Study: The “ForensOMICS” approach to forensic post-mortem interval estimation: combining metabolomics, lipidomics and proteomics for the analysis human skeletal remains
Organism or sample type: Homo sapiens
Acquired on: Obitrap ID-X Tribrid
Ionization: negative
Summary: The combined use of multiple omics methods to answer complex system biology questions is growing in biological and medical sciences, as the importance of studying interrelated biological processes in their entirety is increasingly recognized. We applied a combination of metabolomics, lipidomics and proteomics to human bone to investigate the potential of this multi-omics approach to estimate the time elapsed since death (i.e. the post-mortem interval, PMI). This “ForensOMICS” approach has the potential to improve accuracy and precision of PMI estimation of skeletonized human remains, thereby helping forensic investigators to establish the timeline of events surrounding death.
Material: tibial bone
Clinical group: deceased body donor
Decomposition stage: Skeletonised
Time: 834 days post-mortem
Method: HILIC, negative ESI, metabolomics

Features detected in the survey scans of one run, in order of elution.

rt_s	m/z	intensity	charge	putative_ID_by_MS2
525	591.533	2.3e5	1	C38H71O4-
526	565.517	1.7e5	1
530	612.554	5.8e5	1
530	602.526	3.0e5	1
532	1016.721	3.7e5	1	C55H102NO15-
535	990.705	3.0e5	1
537	890.690	2.4e5	1	C49H96NO12-
537	624.554	2.1e5	1
537	668.581	2.3e5	1	C40H78NO6-
538	707.549	2.2e5	1
539	857.671	4.1e6	1	SM 42:2;O2, C47H93N2O6P [M+HCOO]-
539	925.658	7.6e5	1	C49H95N2NaO10P-
539	993.645	2.8e5	1
539	863.767	3.4e5	1
540	772.483	4.5e5	1
541	684.423	1.8e5	-
541	988.744	2.8e5	1
541	967.630	1.8e5	1
542	831.656	3.1e6	1
542	899.643	5.5e5	1
542	743.580	2.2e5	1
544	730.617	6.1e5	1
544	720.589	3.7e5	1
544	683.420	3.3e5	-
548	904.705	3.2e5	1	C50H98NO12-
551	854.668	3.4e5	1	C49H92NO10-
554	828.653	4.6e5	1	C47H90NO10-
557	655.560	5.5e5	-
557	690.577	5.2e5	-	C40H81NO5 [M+Cl]-
557	692.576	2.9e5	1
557	700.607	1.4e6	1	C40H81NO5 [M+HCOO]-
557	628.541	1.4e6	1
557	714.622	6.9e5	1	C41H83NO5 [M+HCOO]-
557	752.547	2.8e5	-
558	638.570	2.7e6	1
558	704.594	4.6e5	1	C41H83ClNO5-
558	768.594	1.9e5	1	C42H83NNaO9-
558	707.592	5.2e5	1
559	690.602	3.1e6	1
559	680.573	1.6e6	1
559	804.579	3.2e5	1
559	758.589	2.4e5	1
561	664.586	1.8e6	1	C41H78NO5-
561	654.557	9.0e5	-
561	845.671	8.4e5	1	SM 41:1;O2, C46H93N2O6P [M+HCOO]-
561	656.558	3.3e5	1
561	778.561	1.8e5	1
563	727.643	8.5e5	1
564	717.614	1.8e5	-
564	744.633	9.5e6	1	C43H86NO8-
564	734.604	5.1e6	1
564	698.627	1.5e6	1
564	812.620	1.3e6	1
564	761.622	5.4e5	1
564	858.609	4.0e5	1
564	880.606	3.2e5	1
564	783.643	2.3e5	1
564	802.589	1.8e5	1
567	527.445	1.7e7	1	C35H59O3-
570	718.610	2.2e5	1
571	1018.736	5.0e5	1	C55H104NO15-
571	710.627	4.7e5	1
571	700.598	2.9e5	1
571	640.586	2.3e5	1	C39H78NO5-
572	842.668	1.8e5	1	C48H92NO10-
573	684.612	5.8e5	1	C41H82NO6-
573	674.583	3.1e5	1
574	678.601	7.1e5	1	C42H80NO5-
574	668.573	4.2e5	1
574	735.580	2.2e5	1
576	716.594	2.0e5	1
576	714.622	5.1e5	1	C41H83NO5 [M+HCOO]-
576	704.594	3.1e5	1
576	726.622	2.9e5	1	C43H84NO7-
576	682.595	1.8e5	1
577	652.586	7.5e5	1
577	642.557	3.9e5	1
579	859.687	4.0e6	1	SM 42:1;O2, C47H95N2O6P [M+HCOO]-
579	927.674	7.5e5	1	C49H97N2NaO10P-
579	742.654	6.8e5	1	C44H88NO7-
579	995.661	2.9e5	1
579	730.524	1.8e5	1
580	732.625	3.6e5	1
581	691.534	5.3e5	-
582	712.642	2.2e5	1
583	758.648	1.2e6	1
583	748.619	8.7e5	1
587	807.623	2.8e5	1
587	754.653	1.7e5	1	C45H88NO7-
588	796.594	1.7e5	-
589	856.684	4.7e5	1	C49H94NO10-
591	698.627	2.3e5	1
591	731.628	2.0e5	-
591	732.628	1.8e5	1
591	682.589	5.7e6	1
591	709.607	1.4e6	1
591	806.593	8.0e5	1
592	692.617	1.4e7	1	C43H82NO5-
592	760.605	9.0e5	1	C44H83NNaO7-
594	728.638	4.5e6	1	C43H86NO7-
594	718.610	2.0e6	1	C42H85NO5 [M+Cl]-
594	780.578	6.7e5	1
594	796.625	5.8e5	1
594	745.628	2.7e5	1
594	682.629	2.5e5	1
594	842.615	2.0e5	1
595	666.602	1.2e7	1	C41H80NO5-
595	656.573	4.2e6	1
595	734.588	7.0e5	1
596	1021.772	2.2e5	1
597	755.674	2.4e5	1
599	726.658	1.4e6	1
599	908.638	3.0e5	1
599	830.622	1.9e5	1
599	772.664	9.2e6	1
599	762.635	5.2e6	1
599	840.650	1.2e6	1
599	789.654	4.9e5	1
599	886.640	2.3e5	1
602	706.632	4.3e5	1
603	696.604	2.5e5	-
604	684.603	2.7e5	-
604	695.636	2.6e5	1
606	685.607	1.8e5	-
606	668.617	6.4e5	1	C41H82NO5-
606	658.588	3.9e5	1
609	712.643	3.4e6	1	C42H85NO4 [M+HCOO]-
609	702.614	1.9e6	1
609	729.633	4.1e5	1
609	780.630	3.8e5	1	C44H87NNaO8-
609	826.620	2.6e5	1
609	840.638	1.9e5	1
610	742.654	5.7e5	1	C44H88NO7-
610	732.625	4.0e5	1
610	710.627	3.9e5	1	C43H84NO6-
610	700.599	2.7e5	1
611	860.694	1.8e5	1
611	680.617	3.9e6	1	C42H82NO5-
611	670.588	2.2e6	1
611	697.607	5.7e5	1
611	748.604	3.1e5	1	C43H83NNaO7-
611	794.594	3.0e5	-
615	786.680	1.1e6	1	C46H92NO8-
616	776.651	9.4e5	1
624	720.648	4.5e5	1
624	710.620	3.3e5	-
624	716.630	2.2e5	1
624	726.659	3.9e5	1	C43H87NO4 [M+HCOO]-
625	756.669	2.0e6	1	C45H90NO7-
625	746.641	1.3e6	1	C44H89ClNO5-
625	824.657	2.8e5	1
628	694.633	1.9e7	1	C43H84NO5-
628	684.604	6.4e6	1
628	711.623	1.5e6	1
628	762.620	1.2e6	1	C44H85NNaO7-
628	808.611	9.1e5	1
628	733.644	2.4e5	1
630	763.573	1.2e6	1
631	800.695	8.6e5	1
631	790.666	4.6e5	1
632	677.549	4.6e5	1
637	698.619	3.2e5	-
638	696.648	1.0e6	1	Cer 42:0;O2, C42H85NO3 [M+HCOO]-
638	686.619	6.5e5	1
639	740.674	5.6e5	1	C45H90NO6-
639	730.645	3.7e5	1
641	770.685	2.8e5	1	C46H92NO7-
641	760.656	2.0e5	1
643	708.648	5.7e5	1	C43H85NO3 [M+HCOO]-
643	699.623	1.8e5	-
647	755.543	2.3e5	-
647	844.700	4.7e5	1
647	765.575	3.3e5	-
647	754.547	2.5e5	-
648	834.669	2.7e5	1
652	819.741	5.6e5	1
652	865.746	3.0e5	1
653	753.544	4.5e5	-
653	845.756	2.6e5	1
655	774.672	2.5e5	1
656	784.700	2.9e5	1
658	722.664	4.6e5	1	C44H87NO3 [M+HCOO]-
658	712.635	3.0e5	1
660	831.560	2.8e5	-
660	954.648	1.8e5	-
668	873.607	3.6e5	-
669	806.623	1.1e6	-
670	798.592	1.8e5	-
676	828.705	9.4e5	1	C52H94NO6-
676	818.676	5.5e5	1
680	805.620	1.7e6	-
680	795.591	6.1e5	1
680	874.610	2.5e5	-
683	801.658	2.9e5	1
685	807.622	4.5e5	-
692	815.673	2.9e5	1
717	835.612	7.8e5	-
726	836.614	5.3e5	1
737	867.630	3.8e5	1
737	909.677	2.3e5	1
